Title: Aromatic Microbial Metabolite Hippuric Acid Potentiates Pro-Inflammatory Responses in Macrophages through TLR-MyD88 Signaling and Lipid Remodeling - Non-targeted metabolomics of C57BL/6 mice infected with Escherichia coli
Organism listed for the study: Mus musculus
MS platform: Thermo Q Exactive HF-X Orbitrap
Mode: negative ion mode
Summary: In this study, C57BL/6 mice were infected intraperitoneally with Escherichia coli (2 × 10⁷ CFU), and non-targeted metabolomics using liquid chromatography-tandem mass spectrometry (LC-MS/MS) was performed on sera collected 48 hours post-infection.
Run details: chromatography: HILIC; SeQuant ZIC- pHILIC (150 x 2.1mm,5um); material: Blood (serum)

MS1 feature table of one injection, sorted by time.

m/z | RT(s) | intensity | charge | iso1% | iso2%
96.9715 | 610 | 1.6e6 | - | - | -
96.9781 | 610 | 8.2e5 | - | - | -
535.7871 | 610 | 1.4e5 | - | - | -
276.8611 | 610 | 9.1e4 | - | - | -
96.9622 | 612 | 5.6e5 | - | - | -
554.7795 | 612 | 4.9e5 | - | - | -
223.0284 | 612 | 1.5e5 | - | - | -
163.0616 | 612 | 1.3e5 | - | - | -
284.2676 | 612 | 1.2e5 | - | - | -
101.0607 | 613 | 5.6e6 | - | - | -
194.9526 | 613 | 3.6e5 | - | - | -
412.8704 | 613 | 2.6e5 | - | - | -
446.8203 | 613 | 2.2e5 | - | - | -
186.1581 | 613 | 1.1e5 | - | - | -
603.7681 | 613 | 9.8e4 | - | - | -
93.0345 | 614 | 5.2e6 | - | - | -
157.1233 | 614 | 5.1e6 | - | - | -
412.8825 | 614 | 1.1e6 | - | - | -
394.8559 | 614 | 6.4e5 | - | - | -
608.8367 | 614 | 2.2e5 | - | - | -
492.8334 | 614 | 2.0e5 | - | - | -
458.8532 | 614 | 1.7e5 | - | - | -
447.8181 | 614 | 1.2e5 | - | - | -
440.8425 | 614 | 1.1e5 | - | - | -
730.7601 | 614 | 1.0e5 | - | - | -
448.8154 | 614 | 9.7e4 | - | - | -
601.9888 | 614 | 9.1e4 | - | - | -
156.9460 | 615 | 1.7e6 | - | - | -
436.8280 | 615 | 6.4e5 | - | - | -
294.8716 | 615 | 2.1e5 | - | - | -
632.7827 | 615 | 2.0e5 | - | - | -
370.9105 | 616 | 4.2e5 | - | - | -
133.0141 | 616 | 2.6e5 | - | - | -
96.9776 | 616 | 2.2e5 | - | - | -
179.8844 | 616 | 1.4e5 | - | - | -
105.9698 | 616 | 1.1e5 | - | - | -
197.8949 | 617 | 1.5e6 | - | - | -
178.8842 | 617 | 8.7e5 | - | - | -
194.9005 | 617 | 7.4e5 | - | - | -
534.8054 | 617 | 4.5e5 | - | - | -
510.8593 | 617 | 3.9e5 | - | - | -
576.7617 | 617 | 1.3e5 | - | - | -
555.7793 | 617 | 1.1e5 | 1 | 49 | -
572.7902 | 618 | 2.0e5 | - | - | -
336.8768 | 618 | 1.7e5 | - | - | -
428.8475 | 618 | 1.0e5 | - | - | -
432.8566 | 621 | 4.2e5 | - | - | -
504.0117 | 621 | 1.0e5 | - | - | -
281.2486 | 621 | 9.9e4 | - | - | -
91.0221 | 622 | 5.7e6 | - | - | -
156.9460 | 622 | 2.1e6 | - | - | -
216.9284 | 622 | 2.0e6 | - | - | -
314.9055 | 622 | 1.5e6 | - | - | -
198.9178 | 622 | 3.6e5 | - | - | -
360.8761 | 622 | 1.9e5 | - | - | -
434.8050 | 622 | 1.7e5 | - | - | -
180.8999 | 622 | 1.6e5 | - | - | -
492.8236 | 622 | 9.1e4 | - | - | -
115.0764 | 623 | 5.3e6 | - | - | -
84.0091 | 623 | 2.5e6 | - | - | -
89.0244 | 623 | 1.1e6 | - | - | -
354.8387 | 623 | 7.9e5 | 1 | 23 | 8
308.0575 | 623 | 5.0e5 | - | - | -
232.9024 | 623 | 1.5e5 | - | - | -
348.8431 | 623 | 1.5e5 | - | - | -
378.8867 | 623 | 1.4e5 | - | - | -
296.8202 | 623 | 1.0e5 | - | - | -
335.8792 | 624 | 2.4e5 | - | - | -
93.0346 | 625 | 5.0e6 | - | - | -
474.8129 | 625 | 5.6e5 | 1 | 12 | -
454.8387 | 625 | 3.7e5 | - | - | -
330.8793 | 625 | 1.5e5 | - | - | -
414.8057 | 625 | 1.5e5 | - | - | -
194.9418 | 625 | 1.4e5 | - | - | -
496.7950 | 625 | 1.3e5 | - | - | -
91.0221 | 626 | 5.8e6 | - | - | -
115.0764 | 626 | 5.4e6 | - | - | -
143.1077 | 626 | 5.3e6 | - | - | -
157.1233 | 626 | 5.1e6 | - | - | -
376.8359 | 626 | 2.2e5 | - | - | -
518.8201 | 626 | 1.1e5 | - | - | -
76.9700 | 627 | 5.5e5 | - | - | -
152.9862 | 627 | 2.5e5 | - | - | -
434.8643 | 627 | 2.0e5 | - | - | -
532.8414 | 627 | 1.4e5 | - | - | -
238.1279 | 627 | 1.1e5 | - | - | -
96.9603 | 628 | 1.3e6 | - | - | -
91.0221 | 630 | 5.6e6 | - | - | -
394.8464 | 630 | 1.2e6 | 1 | 12 | -
352.8903 | 630 | 5.1e5 | - | - | -
80.9651 | 630 | 2.4e5 | - | - | -
534.7797 | 630 | 1.0e5 | - | - | -
87.0451 | 631 | 4.0e6 | - | - | -
236.9028 | 631 | 2.2e6 | - | - | -
237.9024 | 631 | 1.0e5 | - | - | -
330.8704 | 631 | 9.3e4 | - | - | -
93.0345 | 632 | 5.2e6 | - | - | -
121.0294 | 632 | 4.6e6 | - | - | -
216.9285 | 632 | 1.8e6 | - | - | -
123.9019 | 632 | 9.7e4 | - | - | -
101.0607 | 633 | 5.6e6 | - | - | -
157.1233 | 633 | 5.1e6 | - | - | -
89.0244 | 633 | 1.1e6 | - | - | -
296.8695 | 633 | 6.0e5 | - | - | -
356.8617 | 633 | 5.1e5 | - | - | -
454.8134 | 633 | 2.0e5 | - | - | -
472.8236 | 633 | 1.2e5 | - | - | -
476.8203 | 633 | 9.7e4 | - | - | -
336.8880 | 634 | 3.1e5 | - | - | -
358.8872 | 634 | 2.0e5 | - | - | -
137.9866 | 634 | 1.4e5 | - | - | -
412.8574 | 634 | 1.4e5 | - | - | -
334.8392 | 634 | 1.3e5 | - | - | -
196.9284 | 634 | 1.1e5 | - | - | -
250.8663 | 634 | 1.1e5 | - | - | -
111.0199 | 634 | 1.0e5 | - | - | -
143.1077 | 635 | 5.1e6 | - | - | -
129.0921 | 635 | 2.8e6 | - | - | -
180.9520 | 635 | 1.7e5 | - | - | -
280.9097 | 635 | 1.5e5 | - | - | -
256.9102 | 636 | 2.2e5 | - | - | -
294.9061 | 636 | 1.4e5 | - | - | -
436.8027 | 638 | 1.7e5 | - | - | -
178.9032 | 638 | 1.4e5 | - | - | -
156.9364 | 639 | 1.2e5 | - | - | -
340.8764 | 639 | 1.1e5 | - | - | -
220.8999 | 639 | 1.0e5 | - | - | -
276.8696 | 639 | 9.3e4 | - | - | -
170.9970 | 640 | 5.9e5 | - | - | -
255.9129 | 640 | 3.4e5 | - | - | -
256.9175 | 640 | 1.6e5 | - | - | -
338.8872 | 640 | 1.4e5 | - | - | -
178.9515 | 640 | 1.2e5 | - | - | -
250.8563 | 640 | 1.1e5 | - | - | -
314.8803 | 641 | 3.1e6 | - | - | -
73.0295 | 641 | 2.8e6 | - | - | -
374.8469 | 641 | 7.1e5 | 1 | 14 | 13
392.8577 | 641 | 4.3e5 | - | - | -
332.8908 | 641 | 3.9e5 | 1 | 15 | -
315.8796 | 641 | 3.2e5 | 1 | 21 | -
276.8952 | 641 | 2.3e5 | - | - | -
410.8681 | 641 | 1.9e5 | - | - | -
316.8768 | 641 | 1.9e5 | - | - | -
434.8136 | 641 | 1.7e5 | 1 | 30 | -
176.9435 | 641 | 1.4e5 | - | - | -
396.8542 | 641 | 1.2e5 | - | - | -
470.8348 | 641 | 1.1e5 | - | - | -
416.8285 | 641 | 1.0e5 | - | - | -
121.0294 | 642 | 4.4e6 | - | - | -
175.9464 | 642 | 2.4e5 | - | - | -
136.9620 | 642 | 1.2e5 | - | - | -
356.8981 | 642 | 1.1e5 | - | - | -
238.9105 | 642 | 1.1e5 | - | - | -
472.8335 | 642 | 9.3e4 | - | - | -
156.9460 | 643 | 1.9e6 | - | - | -
235.9134 | 643 | 1.4e5 | - | - | -
297.1530 | 643 | 1.1e5 | - | - | -
236.9102 | 643 | 1.0e5 | - | - | -
78.9591 | 644 | 4.2e6 | - | - | -
452.8244 | 644 | 9.2e4 | - | - | -
129.0921 | 646 | 2.6e6 | - | - | -
158.9440 | 646 | 1.9e5 | - | - | -
254.9042 | 646 | 1.4e5 | - | - | -
372.8580 | 647 | 1.7e5 | - | - | -
149.0092 | 647 | 1.6e5 | - | - | -
100.9856 | 648 | 3.4e5 | - | - | -
118.9514 | 648 | 2.9e5 | - | - | -
430.8269 | 648 | 1.3e5 | - | - | -
252.9150 | 648 | 1.0e5 | - | - | -
96.9602 | 649 | 2.7e6 | - | - | -
270.9255 | 649 | 2.0e5 | - | - | -
94.9821 | 649 | 1.3e5 | - | - | -
152.9271 | 649 | 1.3e5 | - | - | -
118.9985 | 649 | 9.1e4 | - | - | -
174.9471 | 650 | 5.1e6 | - | - | -
252.9244 | 650 | 2.2e6 | - | - | -
234.9138 | 650 | 1.6e6 | - | - | -
312.8912 | 650 | 9.4e5 | - | - | -
330.9018 | 650 | 7.9e5 | 1 | 14 | 10
348.9122 | 650 | 3.8e5 | 1 | 16 | -
390.8686 | 650 | 2.5e5 | - | - | -
294.8805 | 650 | 2.2e5 | - | - | -
253.9239 | 650 | 2.1e5 | - | - | -
408.8791 | 650 | 2.0e5 | - | - | -
313.8908 | 650 | 1.6e5 | - | - | -
254.9210 | 650 | 1.5e5 | - | - | -
238.9184 | 650 | 1.5e5 | - | - | -
270.9350 | 650 | 1.4e5 | - | - | -
348.9029 | 650 | 1.1e5 | - | - | -
416.8650 | 650 | 9.5e4 | - | - | -
196.8949 | 651 | 5.4e6 | - | - | -
157.1233 | 651 | 5.2e6 | - | - | -
116.9285 | 651 | 3.6e6 | - | - | -
274.8724 | 651 | 2.6e6 | - | - | -
76.9700 | 651 | 4.4e5 | - | - | -
172.9579 | 651 | 4.3e5 | - | - | -
275.8722 | 651 | 3.9e5 | - | - | -
350.8606 | 651 | 2.3e5 | - | - | -
426.8895 | 651 | 1.6e5 | - | - | -
200.9863 | 651 | 1.2e5 | - | - | -
147.0298 | 651 | 1.1e5 | - | - | -
392.8664 | 651 | 1.0e5 | - | - | -
129.0921 | 652 | 2.7e6 | - | - | -
84.0091 | 652 | 2.6e6 | - | - | -
88.9881 | 652 | 4.5e5 | - | - | -
80.9651 | 652 | 2.4e5 | - | - | -
414.8746 | 652 | 1.3e5 | - | - | -
278.9207 | 652 | 1.2e5 | - | - | -
430.8368 | 652 | 1.0e5 | - | - | -
167.0577 | 652 | 9.7e4 | - | - | -
96.9603 | 653 | 1.7e6 | - | - | -
195.9058 | 653 | 1.1e6 | 1 | 8 | -
352.8497 | 653 | 6.4e5 | 1 | 24 | -
192.9114 | 653 | 3.8e5 | - | - | -
114.9340 | 653 | 1.5e5 | - | - | -
168.9812 | 653 | 9.0e4 | - | - | -
272.8834 | 655 | 1.1e6 | - | - | -
273.8833 | 655 | 2.3e5 | - | - | -
326.9806 | 655 | 1.6e5 | - | - | -
198.9543 | 655 | 1.4e5 | - | - | -
118.9268 | 656 | 1.0e5 | - | - | -
115.0764 | 657 | 5.2e6 | - | - | -
116.9285 | 657 | 3.9e6 | - | - | -
129.0920 | 657 | 2.7e6 | - | - | -
117.9286 | 657 | 3.8e5 | - | - | -
316.8977 | 657 | 2.5e5 | - | - | -
228.9211 | 657 | 1.1e5 | - | - | -
216.8538 | 657 | 9.0e4 | - | - | -
91.0221 | 658 | 5.7e6 | - | - | -
234.9235 | 658 | 3.7e6 | - | - | -
78.9590 | 658 | 2.9e6 | - | - | -
314.8898 | 658 | 2.8e6 | - | - | -
73.0295 | 658 | 2.7e6 | - | - | -
294.9155 | 658 | 8.1e5 | - | - | -
330.9113 | 658 | 6.0e5 | - | - | -
374.8565 | 658 | 5.5e5 | - | - | -
312.9008 | 658 | 5.3e5 | - | - | -
294.8901 | 658 | 4.1e5 | - | - | -
392.8926 | 658 | 3.3e5 | - | - | -
336.8718 | 658 | 3.1e5 | - | - | -
390.8781 | 658 | 1.8e5 | - | - | -
434.8487 | 658 | 1.7e5 | - | - | -
356.9078 | 658 | 1.7e5 | - | - | -
372.8675 | 658 | 1.7e5 | - | - | -
235.9231 | 658 | 1.6e5 | - | - | -
358.8967 | 658 | 1.5e5 | - | - | -
186.9649 | 658 | 1.5e5 | - | - | -
408.8890 | 658 | 1.3e5 | - | - | -
434.8233 | 658 | 1.3e5 | - | - | -
315.8891 | 658 | 1.2e5 | - | - | -
278.9304 | 658 | 1.2e5 | - | - | -
134.9233 | 658 | 1.2e5 | - | - | -
274.9160 | 658 | 9.6e4 | - | - | -
252.9341 | 659 | 1.2e6 | - | - | -
352.8592 | 659 | 3.6e5 | - | - | -
414.8589 | 659 | 1.5e5 | - | - | -
316.8862 | 659 | 1.3e5 | - | - | -
236.9205 | 659 | 1.2e5 | - | - | -
494.8258 | 659 | 1.1e5 | - | - | -
272.9335 | 660 | 2.5e6 | - | - | -
470.8796 | 660 | 3.7e5 | - | - | -
334.8488 | 660 | 3.2e5 | - | - | -
472.8433 | 660 | 2.7e5 | - | - | -
434.8330 | 660 | 2.3e5 | - | - | -
436.8840 | 660 | 2.0e5 | - | - | -
452.8439 | 660 | 1.7e5 | - | - | -
394.8845 | 660 | 1.7e5 | - | - | -
394.8736 | 660 | 1.2e5 | - | - | -
570.8488 | 660 | 9.9e4 | - | - | -
143.1076 | 661 | 5.5e6 | - | - | -
374.8664 | 661 | 1.2e6 | - | - | -
89.0244 | 661 | 1.2e6 | - | - | -
748.7774 | 661 | 9.7e4 | - | - | -
184.9612 | 661 | 9.2e4 | - | - | -
101.0607 | 663 | 5.6e6 | - | - | -
448.8978 | 663 | 1.0e6 | - | - | -
637.8314 | 663 | 2.3e5 | - | - | -
450.8756 | 663 | 1.5e5 | - | - | -
94.9903 | 664 | 1.8e6 | - | - | -
703.8531 | 664 | 1.1e5 | - | - | -
88.9880 | 665 | 3.3e6 | - | - | -
191.0197 | 665 | 2.9e6 | - | - | -
174.9520 | 665 | 1.6e6 | - | - | -
727.7972 | 665 | 3.1e5 | - | - | -
624.8628 | 665 | 1.5e5 | - | - | -
588.7986 | 665 | 1.2e5 | - | - | -
159.0661 | 665 | 1.1e5 | - | - | -
269.2487 | 665 | 1.1e5 | - | - | -
159.1025 | 665 | 9.1e4 | - | - | -
248.8870 | 666 | 6.2e5 | - | - | -
174.9746 | 666 | 5.7e5 | - | - | -
902.7599 | 666 | 5.0e5 | - | - | -
174.9370 | 666 | 4.5e5 | - | - | -
350.9076 | 666 | 3.7e5 | - | - | -
801.8236 | 666 | 2.9e5 | - | - | -
281.9340 | 666 | 1.7e5 | - | - | -
107.9341 | 666 | 1.0e5 | - | - | -
96.9600 | 667 | 4.3e6 | - | - | -
88.9880 | 667 | 3.3e6 | - | - | -
94.9902 | 667 | 2.4e6 | - | - | -
138.9705 | 667 | 9.2e5 | - | - | -
254.8808 | 667 | 3.5e5 | - | - | -
256.8778 | 667 | 2.4e5 | - | - | -
174.2845 | 667 | 2.1e5 | - | - | -
175.6325 | 667 | 2.1e5 | - | - | -
174.9984 | 667 | 2.0e5 | - | - | -
106.9646 | 667 | 1.7e5 | - | - | -
724.8177 | 667 | 1.6e5 | - | - | -
564.8313 | 667 | 1.3e5 | - | - | -
74.9937 | 667 | 1.3e5 | - | - | -
114.9378 | 667 | 1.2e5 | - | - | -
352.9249 | 668 | 1.2e6 | - | - | -
878.8149 | 668 | 7.5e5 | 1 | 14 | -
87.7312 | 668 | 4.8e5 | - | - | -
790.8326 | 668 | 4.2e5 | - | - | -
78.9584 | 668 | 3.8e5 | - | - | -
710.8357 | 668 | 2.5e5 | - | - | -
80.9651 | 668 | 2.3e5 | - | - | -
250.8825 | 668 | 2.2e5 | - | - | -
713.8402 | 668 | 2.0e5 | - | - | -
258.8764 | 668 | 1.6e5 | - | - | -
533.8745 | 668 | 1.3e5 | - | - | -
356.8559 | 668 | 1.2e5 | - | - | -
115.0763 | 669 | 5.7e6 | - | - | -
143.1076 | 669 | 5.6e6 | - | - | -
93.0345 | 669 | 5.0e6 | - | - | -
73.0294 | 669 | 2.8e6 | - | - | -
214.9367 | 669 | 1.8e6 | 1 | 13 | 13
702.8501 | 669 | 1.3e6 | - | - | -
87.7320 | 669 | 4.0e5 | - | - | -
890.7874 | 669 | 3.0e5 | - | - | -
111.0087 | 669 | 2.5e5 | - | - | -
98.9666 | 669 | 2.5e5 | - | - | -
412.8343 | 669 | 2.4e5 | - | - | -
714.8228 | 669 | 2.3e5 | - | - | -
966.7965 | 669 | 2.2e5 | - | - | -
414.8312 | 669 | 1.8e5 | - | - | -
583.8029 | 669 | 1.7e5 | - | - | -
900.7871 | 669 | 1.5e5 | - | - | -
129.0193 | 669 | 1.5e5 | - | - | -
85.0124 | 669 | 1.2e5 | - | - | -
78.9590 | 670 | 4.8e6 | - | - | -
528.8893 | 670 | 4.5e5 | - | - | -
407.8383 | 670 | 2.4e5 | - | - | -
138.9355 | 670 | 2.1e5 | - | - | -
568.8416 | 670 | 1.2e5 | - | - | -
537.8697 | 670 | 9.9e4 | - | - | -
131.7240 | 670 | 9.7e4 | - | - | -
167.1078 | 670 | 8.9e4 | - | - | -
157.1232 | 672 | 5.2e6 | - | - | -
94.9902 | 672 | 2.3e6 | - | - | -
249.8848 | 672 | 5.8e5 | - | - | -
158.9503 | 672 | 5.5e5 | - | - | -
889.8045 | 672 | 2.9e5 | - | - | -
350.9319 | 672 | 2.9e5 | - | - | -
167.0349 | 672 | 1.1e5 | - | - | -
173.9488 | 672 | 9.9e4 | - | - | -
194.9368 | 673 | 4.0e5 | - | - | -
174.9430 | 673 | 3.5e5 | - | - | -
272.9148 | 673 | 1.8e5 | - | - | -
105.9359 | 673 | 1.7e5 | - | - | -
88.0040 | 673 | 1.3e5 | - | - | -
448.8882 | 674 | 1.1e6 | - | - | -
174.9378 | 674 | 5.5e5 | - | - | -
372.8905 | 674 | 5.1e5 | - | - | -
98.9558 | 674 | 3.7e5 | - | - | -
196.9231 | 674 | 3.5e5 | - | - | -
98.9667 | 674 | 2.7e5 | - | - | -
68.2319 | 674 | 2.4e5 | - | - | -
68.2325 | 674 | 2.1e5 | - | - | -
156.9300 | 674 | 1.4e5 | - | - | -
157.0505 | 674 | 1.2e5 | - | - | -
125.0607 | 674 | 1.2e5 | - | - | -
121.0294 | 675 | 4.8e6 | - | - | -
194.9274 | 675 | 4.0e6 | - | - | -
200.9531 | 675 | 5.1e5 | - | - | -
183.1025 | 675 | 1.0e5 | - | - | -
112.0403 | 675 | 9.0e4 | - | - | -
115.0763 | 676 | 5.7e6 | - | - | -
96.9696 | 676 | 4.2e6 | - | - | -
90.9713 | 676 | 3.4e5 | - | - | -
174.9993 | 676 | 1.7e5 | - | - | -
129.0920 | 677 | 2.9e6 | - | - | -
403.8323 | 677 | 2.4e5 | - | - | -
254.9136 | 677 | 1.9e5 | - | - | -
273.9235 | 677 | 1.6e5 | - | - | -
91.9313 | 677 | 1.1e5 | - | - | -
374.8872 | 677 | 1.1e5 | - | - | -
131.7226 | 677 | 1.0e5 | - | - | -
84.0090 | 678 | 2.7e6 | - | - | -
548.8546 | 678 | 3.8e5 | - | - | -
626.8403 | 678 | 2.8e5 | - | - | -
149.0607 | 678 | 1.2e5 | - | - | -
156.9550 | 678 | 1.0e5 | - | - | -
248.8771 | 678 | 9.6e4 | - | - | -
174.9699 | 679 | 3.9e5 | - | - | -
814.7783 | 679 | 1.7e5 | - | - | -
121.0294 | 680 | 4.8e6 | - | - | -
174.9751 | 680 | 5.2e5 | - | - | -
199.9568 | 680 | 1.3e5 | - | - | -
